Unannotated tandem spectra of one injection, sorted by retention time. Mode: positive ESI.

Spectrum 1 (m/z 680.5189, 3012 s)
* mz=672.2139, y=1.000
* mz=547.1313, y=0.795
* mz=663.5107, y=0.453
* mz=628.2690, y=0.141
* mz=548.0566, y=0.118
* mz=295.7541, y=0.117
* mz=354.9565, y=0.116
* mz=399.0172, y=0.115
* mz=251.7745, y=0.109
* mz=383.3639, y=0.109
* mz=649.8940, y=0.104
* mz=221.1300, y=0.104
* mz=229.8223, y=0.103
* mz=265.1917, y=0.103

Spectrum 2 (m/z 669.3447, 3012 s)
* mz=659.1990, y=1.000
* mz=547.1843, y=0.159
* mz=660.2125, y=0.154
* mz=615.2167, y=0.043

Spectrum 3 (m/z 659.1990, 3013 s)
* mz=546.9670, y=1.000
* mz=341.9219, y=0.365
* mz=615.2524, y=0.337
* mz=363.9654, y=0.330
* mz=637.0240, y=0.293
* mz=251.8246, y=0.250
* mz=273.6981, y=0.215
* mz=547.8575, y=0.213
* mz=221.2274, y=0.207
* mz=407.8896, y=0.194
* mz=295.7314, y=0.161
* mz=357.4377, y=0.161
* mz=386.0593, y=0.157
* mz=207.8454, y=0.147

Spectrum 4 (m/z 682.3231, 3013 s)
* mz=671.9852, y=1.000
* mz=672.7509, y=0.920
* mz=546.9212, y=0.216
* mz=663.4807, y=0.216
* mz=547.6596, y=0.161
* mz=664.5381, y=0.090
* mz=251.8247, y=0.088
* mz=650.1641, y=0.074
* mz=673.8196, y=0.063
* mz=295.7411, y=0.060
* mz=628.2819, y=0.053
* mz=376.9020, y=0.047
* mz=177.1362, y=0.042
* mz=398.6966, y=0.042

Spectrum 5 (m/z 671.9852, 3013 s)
* mz=547.0604, y=1.000
* mz=650.3596, y=0.207
* mz=627.9493, y=0.137
* mz=221.1599, y=0.134
* mz=229.8452, y=0.128
* mz=538.6028, y=0.102
* mz=420.9497, y=0.092
* mz=354.8768, y=0.090
* mz=628.9738, y=0.084
* mz=376.8781, y=0.083
* mz=177.1668, y=0.081
* mz=273.8377, y=0.077
* mz=265.2901, y=0.061
* mz=383.1667, y=0.059

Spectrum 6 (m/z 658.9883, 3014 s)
* mz=547.0477, y=1.000
* mz=295.7713, y=0.302
* mz=363.9238, y=0.295
* mz=385.8272, y=0.282
* mz=341.7310, y=0.277
* mz=615.2471, y=0.226
* mz=319.7413, y=0.167
* mz=273.8091, y=0.166
* mz=229.8608, y=0.162
* mz=251.9188, y=0.146
* mz=177.2129, y=0.145
* mz=621.2962, y=0.142
* mz=309.2783, y=0.141
* mz=636.9401, y=0.136

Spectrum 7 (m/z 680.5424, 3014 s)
* mz=547.0922, y=1.000
* mz=671.9996, y=0.905
* mz=663.5671, y=0.631
* mz=672.6959, y=0.349
* mz=628.2055, y=0.231
* mz=273.8458, y=0.182
* mz=650.2695, y=0.179
* mz=221.2534, y=0.162
* mz=671.0342, y=0.140
* mz=376.9474, y=0.136
* mz=354.7264, y=0.132
* mz=177.1459, y=0.132
* mz=619.1289, y=0.118
* mz=229.7919, y=0.110

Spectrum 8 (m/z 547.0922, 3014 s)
* mz=538.6131, y=1.000
* mz=524.9612, y=0.625
* mz=251.7585, y=0.619
* mz=273.8671, y=0.523
* mz=295.8919, y=0.468
* mz=503.0332, y=0.450
* mz=221.0607, y=0.387
* mz=230.1319, y=0.348
* mz=265.2596, y=0.284
* mz=459.4798, y=0.189
* mz=494.5616, y=0.180
* mz=427.3387, y=0.146
* mz=441.3452, y=0.141
* mz=283.2302, y=0.138

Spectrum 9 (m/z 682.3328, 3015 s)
* mz=671.9183, y=1.000
* mz=672.7080, y=0.848
* mz=547.0927, y=0.273
* mz=663.5815, y=0.188
* mz=664.6153, y=0.126
* mz=673.6175, y=0.111
* mz=398.9091, y=0.064
* mz=251.8250, y=0.062
* mz=177.1002, y=0.053
* mz=339.4060, y=0.053
* mz=548.1114, y=0.053
* mz=377.1120, y=0.052
* mz=273.9018, y=0.049
* mz=628.7971, y=0.047

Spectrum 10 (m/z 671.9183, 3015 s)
* mz=547.0306, y=1.000
* mz=628.2278, y=0.344
* mz=650.1557, y=0.255
* mz=221.2438, y=0.236
* mz=251.7944, y=0.158
* mz=177.1319, y=0.154
* mz=339.3857, y=0.153
* mz=538.2132, y=0.136
* mz=377.0056, y=0.134
* mz=383.3410, y=0.119
* mz=355.0000, y=0.119
* mz=273.7490, y=0.117
* mz=398.9295, y=0.112
* mz=652.5519, y=0.104

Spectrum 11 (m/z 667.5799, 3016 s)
* mz=659.0081, y=1.000
* mz=547.1180, y=0.790
* mz=659.7146, y=0.346
* mz=363.9291, y=0.202
* mz=341.9632, y=0.184
* mz=251.8292, y=0.149
* mz=229.8885, y=0.148
* mz=221.2264, y=0.147
* mz=637.0702, y=0.136
* mz=385.7018, y=0.136
* mz=357.2746, y=0.129
* mz=614.9540, y=0.119
* mz=615.7138, y=0.119
* mz=407.9234, y=0.117

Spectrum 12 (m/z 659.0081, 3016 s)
* mz=546.9724, y=1.000
* mz=615.0764, y=0.377
* mz=363.8644, y=0.322
* mz=385.9055, y=0.287
* mz=251.7326, y=0.242
* mz=341.8548, y=0.226
* mz=273.8055, y=0.216
* mz=265.1355, y=0.198
* mz=295.7614, y=0.188
* mz=229.8541, y=0.183
* mz=524.8556, y=0.170
* mz=357.4098, y=0.129
* mz=637.1100, y=0.127
* mz=548.0311, y=0.112

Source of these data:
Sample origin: Halalkaliarchaeum desulfuricum
Mass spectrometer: LTQ XL
Setting: hypersaline lake isolate
Material: archaeal biomass lipid extract
Dataset: Lipidome of archaea From Hypersaline Lakes2
Tags: amylolytic natronoarchaea, sulfur-respiring haloarchaea, hypersaline lakes, lipids, archaea
